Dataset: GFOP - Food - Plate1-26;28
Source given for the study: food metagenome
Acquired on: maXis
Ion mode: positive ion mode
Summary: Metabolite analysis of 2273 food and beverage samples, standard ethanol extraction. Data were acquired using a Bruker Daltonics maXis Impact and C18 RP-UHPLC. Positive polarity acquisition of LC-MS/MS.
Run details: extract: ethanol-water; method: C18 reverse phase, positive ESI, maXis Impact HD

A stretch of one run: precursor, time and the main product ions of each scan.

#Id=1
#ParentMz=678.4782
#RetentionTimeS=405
# mass/charge,abundance
81.0770,24
87.0512,55
89.0669,307
90.0701,20
95.0933,57
99.0512,28
101.0674,49
102.0745,38
109.1088,44
121.1099,31
123.1260,29
124.0892,36
131.0794,42
133.0954,672
134.0986,50
135.1255,22
137.1424,22
145.0962,71
146.1037,23
147.1268,24
155.1107,33
161.1428,23
175.1079,41
177.1243,270
178.1283,22
221.1533,44
239.1663,27
245.2437,52
263.2547,50
283.1950,21
289.2733,25
305.2685,36
307.2842,999
308.2881,227
309.2935,36
351.3120,22

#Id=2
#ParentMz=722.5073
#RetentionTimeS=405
# mass/charge,abundance
81.0765,26
87.0513,51
89.0670,289
95.0929,44
99.0518,26
101.0672,52
102.0752,33
109.1090,40
123.1251,22
124.0900,38
131.0796,46
133.0953,654
134.0987,48
145.0962,58
146.1030,24
155.1100,31
161.1419,21
175.1090,42
177.1243,279
178.1281,22
221.1535,50
245.2427,47
263.2552,42
283.1940,21
289.2728,25
305.2685,25
307.2844,999
308.2878,232
309.2932,34
333.3016,21
351.3141,21

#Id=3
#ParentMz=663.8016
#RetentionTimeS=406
# mass/charge,abundance
81.0765,36
87.0512,55
89.0669,327
95.0930,62
99.0518,29
101.0672,59
102.0751,37
109.1091,47
121.1095,30
123.1254,37
124.0897,43
131.0794,42
133.0953,693
134.0986,52
135.1265,28
145.0954,76
147.1273,30
149.1429,27
151.1594,24
155.1108,25
161.1438,30
163.1597,25
175.1073,36
177.1245,270
178.1280,25
221.1533,47
239.1658,22
245.2432,59
263.2552,65
283.1950,24
289.2729,22
305.2693,24
307.2843,999
308.2878,234
309.2946,44
325.2954,37

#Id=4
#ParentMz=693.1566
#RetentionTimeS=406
# mass/charge,abundance
81.0768,31
87.0514,57
89.0671,304
95.0930,52
99.0518,26
101.0677,58
102.0752,30
109.1099,48
121.1106,22
123.1259,31
124.0898,26
131.0798,48
133.0957,661
134.0993,50
135.1261,22
137.1430,22
145.0967,67
147.1279,26
149.1436,23
155.1105,22
161.1444,22
175.1091,36
177.1248,244
178.1279,22
221.1539,44
245.2442,54
263.2563,57
283.1960,22
289.2734,24
305.2690,36
307.2853,999
308.2887,229
309.2950,34

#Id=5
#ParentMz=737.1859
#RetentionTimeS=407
# mass/charge,abundance
81.0772,23
87.0516,47
89.0671,270
95.0931,42
99.0518,24
101.0678,50
102.0751,24
109.1096,38
121.1098,21
123.1262,23
124.0904,33
131.0802,44
133.0958,625
134.0993,47
135.1261,22
145.0965,60
155.1108,25
161.1434,20
175.1088,41
177.1250,248
178.1288,24
221.1539,51
245.2437,43
263.2552,39
283.1951,21
289.2722,23
305.2697,45
307.2851,999
308.2889,228
309.2940,36
351.3159,22

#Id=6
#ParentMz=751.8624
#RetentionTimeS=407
# mass/charge,abundance
87.0512,44
89.0671,248
95.0933,37
101.0679,47
102.0754,23
109.1098,29
124.0907,28
131.0800,41
133.0957,586
134.0990,45
145.0968,54
155.1109,24
175.1089,36
177.1249,235
178.1283,26
221.1543,52
245.2444,41
263.2556,39
289.2736,22
307.2853,999
308.2888,218
309.2945,35
325.2967,44

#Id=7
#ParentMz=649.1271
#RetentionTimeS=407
# mass/charge,abundance
81.0773,37
87.0517,54
89.0669,340
95.0930,74
99.0516,29
101.0680,65
102.0754,30
107.0930,29
109.1094,64
121.1101,36
123.1255,44
124.0901,32
131.0805,51
133.0958,698
134.0987,49
135.1274,25
137.1425,30
145.0961,71
147.1269,31
149.1441,27
151.1596,22
155.1107,25
161.1433,32
163.1590,25
175.1087,34
177.1249,247
221.1541,42
239.1656,27
245.2439,78
263.2559,86
264.2606,22
283.1945,22
305.2687,30
307.2849,999
308.2887,233
309.2937,39

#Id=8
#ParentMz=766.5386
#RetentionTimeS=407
# mass/charge,abundance
87.0513,47
89.0671,236
95.0934,37
101.0678,45
109.1094,32
123.1263,25
124.0899,24
131.0802,43
133.0957,559
134.0994,38
145.0963,49
155.1102,21
175.1090,41
177.1249,228
178.1289,22
221.1544,46
245.2437,34
263.2560,34
289.2730,21
307.2850,999
308.2885,220
309.2942,33
351.3146,20

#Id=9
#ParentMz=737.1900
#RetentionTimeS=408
# mass/charge,abundance
87.0520,45
89.0677,261
95.0939,38
99.0522,21
101.0681,43
102.0755,22
109.1100,34
123.1261,21
124.0908,21
131.0806,36
133.0964,539
134.1002,37
145.0973,51
175.1103,34
177.1259,215
221.1558,40
245.2451,45
263.2572,41
307.2869,999
308.2906,218
309.2967,36

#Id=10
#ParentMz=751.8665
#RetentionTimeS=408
# mass/charge,abundance
81.0774,23
87.0521,44
89.0677,224
95.0938,34
101.0684,37
109.1103,31
131.0810,41
133.0966,524
134.1004,40
145.0977,46
175.1102,36
177.1262,210
221.1556,41
239.1673,20
245.2457,36
263.2576,38
307.2871,999
308.2907,217
309.2961,37
325.2996,36

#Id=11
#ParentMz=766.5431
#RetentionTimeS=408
# mass/charge,abundance
87.0521,40
89.0677,206
95.0940,27
101.0685,36
109.1106,28
124.0908,20
131.0807,32
133.0967,500
134.1001,38
145.0975,45
175.1098,39
177.1261,206
178.1300,23
221.1558,44
245.2458,35
263.2578,31
307.2871,999
308.2906,218
309.2957,35
351.3172,21

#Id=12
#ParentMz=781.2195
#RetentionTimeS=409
# mass/charge,abundance
87.0521,41
89.0676,217
95.0934,29
101.0684,37
109.1101,27
131.0806,36
133.0965,505
134.0997,38
145.0978,42
175.1096,37
177.1261,216
195.1380,23
221.1557,44
245.2453,32
263.2571,28
283.1963,21
289.2748,23
307.2871,999
308.2905,212
309.2961,36

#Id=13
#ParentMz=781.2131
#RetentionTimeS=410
# mass/charge,abundance
87.0513,36
89.0671,226
95.0932,30
101.0677,36
109.1094,25
124.0903,21
131.0798,33
133.0956,511
134.0991,37
145.0967,40
175.1085,33
177.1249,206
195.1362,34
221.1538,43
239.1658,26
245.2433,30
263.2552,28
283.1950,21
289.2725,22
307.2848,999
308.2880,210
309.2932,33

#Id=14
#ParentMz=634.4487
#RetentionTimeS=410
# mass/charge,abundance
81.0768,40
87.0513,45
89.0669,319
95.0928,72
99.0522,28
101.0676,62
102.0742,25
107.0935,24
109.1095,59
121.1102,24
123.1256,35
124.0898,21
131.0788,35
133.0954,548
134.0987,42
135.1260,23
137.1423,26
145.0959,58
147.1268,24
149.1424,23
161.1430,33
163.1601,23
175.1084,30
175.1603,20
177.1245,189
195.1368,28
221.1541,35
239.1648,29
245.2436,80
263.2555,66
264.2594,20
283.1937,20
307.2845,999
308.2874,227
309.2962,45

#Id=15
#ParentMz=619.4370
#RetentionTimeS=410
# mass/charge,abundance
81.0770,41
87.0513,51
89.0669,351
95.0930,65
99.0516,31
101.0676,56
102.0749,33
109.1090,59
121.1096,23
123.1261,41
124.0896,32
131.0793,37
133.0952,638
134.0993,39
135.1275,26
137.1428,28
145.0965,62
146.1037,23
147.1271,30
149.1430,27
151.1067,29
161.1424,23
163.1597,25
175.1090,30
177.1248,228
195.1367,52
221.1535,28
239.1667,35
245.2443,71
263.2549,65
283.1941,22
307.2845,999
308.2881,219
309.2936,42
325.2967,93
540.0428,37

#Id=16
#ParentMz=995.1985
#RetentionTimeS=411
# mass/charge,abundance
87.0512,25
89.0668,148
101.0675,35
131.0798,40
133.0953,485
134.0989,34
145.0961,44
175.1091,42
177.1246,251
178.1280,24
189.1249,21
195.1371,27
215.1420,24
221.1537,69
239.1648,30
263.2551,23
265.1827,35
283.1952,30
289.2729,23
307.2844,999
308.2879,214
309.2119,22
309.2925,36
325.2956,28
327.2242,26
333.3010,22
351.3135,35
371.2531,24

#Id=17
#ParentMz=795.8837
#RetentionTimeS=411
# mass/charge,abundance
87.0506,37
89.0662,240
95.0925,31
101.0671,40
109.1085,28
131.0787,32
133.0944,523
134.0978,37
145.0958,46
151.1068,22
175.1074,36
177.1230,219
178.1269,22
195.1348,43
221.1517,49
239.1637,36
245.2420,26
263.2534,23
283.1916,27
305.2664,23
307.2824,999
308.2858,212
309.2917,32
351.3102,23

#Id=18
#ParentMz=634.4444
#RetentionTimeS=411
# mass/charge,abundance
81.0767,26
87.0503,52
89.0662,304
95.0923,60
99.0508,25
101.0668,38
102.0743,40
107.0919,20
109.1084,50
121.1095,21
123.1246,30
124.0886,49
131.0787,29
133.0945,604
134.0982,41
135.1247,28
137.1402,23
145.0953,63
146.1029,21
147.1261,22
149.1408,20
151.1075,21
155.1095,28
161.1414,26
163.1591,23
175.1066,30
177.1230,197
178.1263,20
195.1344,21
221.1530,35
239.1645,24
245.2407,55
263.2536,50
307.2822,999
308.2861,227
309.2925,37

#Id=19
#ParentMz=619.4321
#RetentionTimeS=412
# mass/charge,abundance
80.0602,21
81.0760,33
87.0507,56
89.0662,317
95.0923,61
99.0507,26
101.0666,49
102.0742,71
107.0916,24
109.1086,53
119.0930,22
121.1085,22
123.1245,28
124.0879,44
131.0788,33
133.0943,543
134.0972,42
135.1244,21
145.0946,51
146.1018,37
147.1267,31
149.1419,23
155.1086,26
161.1425,22
175.1080,26
177.1234,179
195.1355,27
221.1515,23
239.1663,25
245.2415,46
263.2523,52
307.2822,999
308.2855,215
309.2928,40
325.2943,49
540.0392,36

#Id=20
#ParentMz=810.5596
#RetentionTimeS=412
# mass/charge,abundance
87.0500,32
89.0662,196
95.0921,22
101.0659,22
131.0792,39
133.0944,516
134.0982,31
145.0949,42
175.1072,40
177.1234,210
195.1354,26
221.1518,51
239.1644,25
245.2424,26
263.2529,23
283.1930,22
289.2693,31
307.2821,999
308.2857,213
309.2908,30
351.3119,29

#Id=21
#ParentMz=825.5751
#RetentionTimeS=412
# mass/charge,abundance
87.0506,34
89.0663,165
101.0666,22
124.0885,21
131.0784,36
133.0944,499
134.0981,32
145.0951,47
155.1096,22
175.1074,40
177.1232,247
178.1269,24
221.1522,53
245.2409,23
263.2535,29
265.1801,21
289.2701,32
307.2821,999
308.2855,226
309.2911,37
325.2941,24
333.2997,25
351.3113,40

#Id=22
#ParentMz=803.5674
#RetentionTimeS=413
# mass/charge,abundance
87.0506,31
89.0662,174
95.0922,22
101.0666,23
131.0789,35
133.0944,451
134.0978,33
145.0949,44
155.1095,20
175.1076,32
177.1233,202
221.1521,46
245.2416,24
263.2530,29
289.2708,32
307.2823,999
308.2858,223
309.2902,34
325.2937,22
333.3004,22
351.3113,36

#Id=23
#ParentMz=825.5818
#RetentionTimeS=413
# mass/charge,abundance
87.0507,33
89.0664,162
101.0667,22
131.0785,37
133.0945,451
134.0981,33
145.0952,40
175.1071,35
177.1233,204
221.1519,48
245.2421,24
263.2527,31
265.1809,20
289.2707,30
307.2823,999
308.2857,217
309.2905,33
325.2944,22
333.2995,25
351.3111,35

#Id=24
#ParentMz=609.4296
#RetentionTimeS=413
# mass/charge,abundance
80.0612,26
81.0764,33
87.0504,49
89.0662,275
95.0924,64
99.0506,28
101.0668,36
102.0744,62
109.1086,55
121.1091,30
123.1251,39
124.0889,60
131.0787,27
133.0943,484
134.0980,37
135.1255,23
137.1412,21
145.0953,60
146.1023,26
147.1266,26
149.1416,23
155.1091,31
161.1417,23
163.1593,20
175.1069,26
177.1233,165
221.1512,24
245.2411,52
263.2529,51
307.2822,999
308.2855,226
309.2924,42

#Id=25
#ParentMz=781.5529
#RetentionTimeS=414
# mass/charge,abundance
87.0505,27
89.0663,160
95.0923,22
101.0671,21
109.1084,21
131.0785,33
133.0943,415
134.0979,30
145.0951,41
175.1076,32
177.1234,180
221.1517,39
245.2417,29
263.2533,36
289.2702,28
307.2822,999
308.2856,230
309.2904,33
351.3114,29

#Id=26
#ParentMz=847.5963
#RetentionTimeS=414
# mass/charge,abundance
87.0507,30
89.0663,146
101.0668,20
131.0787,32
133.0944,418
134.0978,32
145.0951,37
175.1073,34
177.1232,190
221.1515,42
245.2420,21
263.2538,28
289.2705,29
307.2824,999
308.2858,224
309.2899,31
325.2946,22
333.2998,20
351.3116,31

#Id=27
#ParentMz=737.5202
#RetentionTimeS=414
# mass/charge,abundance
87.0502,27
89.0657,161
95.0917,32
101.0660,21
109.1079,26
123.1241,20
131.0782,26
133.0937,380
134.0973,27
145.0945,39
175.1063,26
177.1223,158
221.1510,32
245.2402,32
263.2517,36
289.2685,23
307.2806,999
308.2842,230
309.2892,34
351.3092,23

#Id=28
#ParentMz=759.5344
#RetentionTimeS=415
# mass/charge,abundance
87.0500,27
89.0659,142
95.0919,27
109.1076,23
131.0781,29
133.0936,373
134.0972,28
145.0943,35
175.1065,27
177.1223,160
221.1507,33
245.2402,31
263.2519,33
289.2688,25
307.2807,999
308.2839,229
309.2890,35
351.3089,22

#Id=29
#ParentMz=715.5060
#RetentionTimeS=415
# mass/charge,abundance
87.0501,26
89.0659,149
95.0918,34
101.0665,24
109.1081,25
131.0784,22
133.0938,355
134.0968,26
145.0949,38
175.1067,25
177.1224,144
221.1513,30
245.2402,37
263.2519,36
289.2689,21
307.2807,999
308.2841,230
309.2890,36

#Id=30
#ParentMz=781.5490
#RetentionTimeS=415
# mass/charge,abundance
87.0501,26
89.0658,139
95.0918,22
109.1080,24
131.0781,26
133.0938,351
134.0972,26
145.0947,34
175.1063,28
177.1223,155
221.1514,33
245.2403,28
263.2520,29
289.2685,23
307.2807,999
308.2841,230
309.2885,34
351.3096,23

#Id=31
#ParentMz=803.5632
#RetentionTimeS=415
# mass/charge,abundance
87.0499,25
89.0658,128
95.0918,21
131.0782,28
133.0937,343
134.0974,26
145.0945,33
175.1065,30
177.1223,156
221.1506,34
245.2404,25
263.2517,27
289.2686,25
307.2808,999
308.2842,228
309.2892,33
351.3099,25

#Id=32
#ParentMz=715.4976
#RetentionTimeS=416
# mass/charge,abundance
87.0490,24
89.0648,140
95.0909,34
101.0649,23
109.1067,29
123.1229,22
131.0766,25
133.0922,329
134.0963,24
145.0929,33
175.1042,22
177.1204,135
221.1484,27
245.2372,37
263.2486,34
307.2772,999
308.2804,235
309.2856,35

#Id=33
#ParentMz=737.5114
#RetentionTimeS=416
# mass/charge,abundance
87.0492,22
89.0648,125
95.0907,28
109.1067,25
131.0768,23
133.0923,314
134.0960,24
145.0929,33
175.1046,24
177.1204,133
221.1484,27
245.2376,32
263.2491,29
307.2773,999
308.2806,224
309.2853,35

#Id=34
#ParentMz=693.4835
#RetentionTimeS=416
# mass/charge,abundance
87.0490,26
89.0649,135
95.0907,36
109.1066,33
123.1225,21
133.0923,328
134.0956,24
145.0929,35
175.1050,22
177.1203,130
221.1482,25
245.2377,40
263.2488,37
307.2770,999
308.2803,240
309.2861,36

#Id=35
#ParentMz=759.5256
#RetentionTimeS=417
# mass/charge,abundance
87.0492,22
89.0647,117
95.0907,24
109.1065,22
131.0765,24
133.0922,318
134.0958,22
145.0927,31
175.1046,25
177.1204,136
221.1485,28
245.2375,31
263.2487,26
289.2652,20
307.2772,999
308.2807,225
309.2854,36

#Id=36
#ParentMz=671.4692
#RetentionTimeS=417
# mass/charge,abundance
81.0748,21
87.0492,24
89.0647,141
95.0908,40
101.0650,20
109.1070,37
123.1227,24
131.0769,24
133.0923,334
134.0956,28
145.0927,32
177.1206,126
221.1487,25
245.2376,42
263.2492,37
307.2770,999
308.2805,237
309.2866,35

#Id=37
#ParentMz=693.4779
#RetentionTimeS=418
# mass/charge,abundance
81.0746,21
87.0484,26
89.0641,135
95.0901,36
101.0642,20
109.1055,35
123.1218,22
131.0752,22
133.0910,306
134.0942,23
145.0915,32
177.1190,125
221.1461,20
245.2357,37
263.2469,31
307.2744,999
308.2781,226
309.2834,34

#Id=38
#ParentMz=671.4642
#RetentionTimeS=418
# mass/charge,abundance
87.0485,25
89.0640,160
95.0902,39
101.0638,21
109.1057,32
123.1213,23
131.0753,21
133.0912,351
134.0948,25
145.0912,38
177.1187,129
245.2353,40
263.2470,35
307.2746,999
308.2778,235
309.2833,33

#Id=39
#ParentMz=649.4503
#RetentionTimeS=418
# mass/charge,abundance
81.0743,24
87.0483,25
89.0642,167
95.0900,46
101.0641,22
109.1055,40
123.1215,26
131.0757,24
133.0910,343
134.0943,22
145.0913,34
177.1190,128
221.1457,26
245.2356,44
263.2473,35
307.2744,999
308.2779,214
309.2837,35

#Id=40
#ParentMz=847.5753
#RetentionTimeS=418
# mass/charge,abundance
87.0484,25
89.0640,133
131.0756,28
133.0910,392
134.0942,31
145.0913,34
175.1030,30
177.1187,177
195.1300,29
221.1462,42
239.1576,26
245.2359,23
283.1853,21
289.2631,27
307.2745,999
308.2779,228
309.2827,33
333.2907,21
351.3022,29
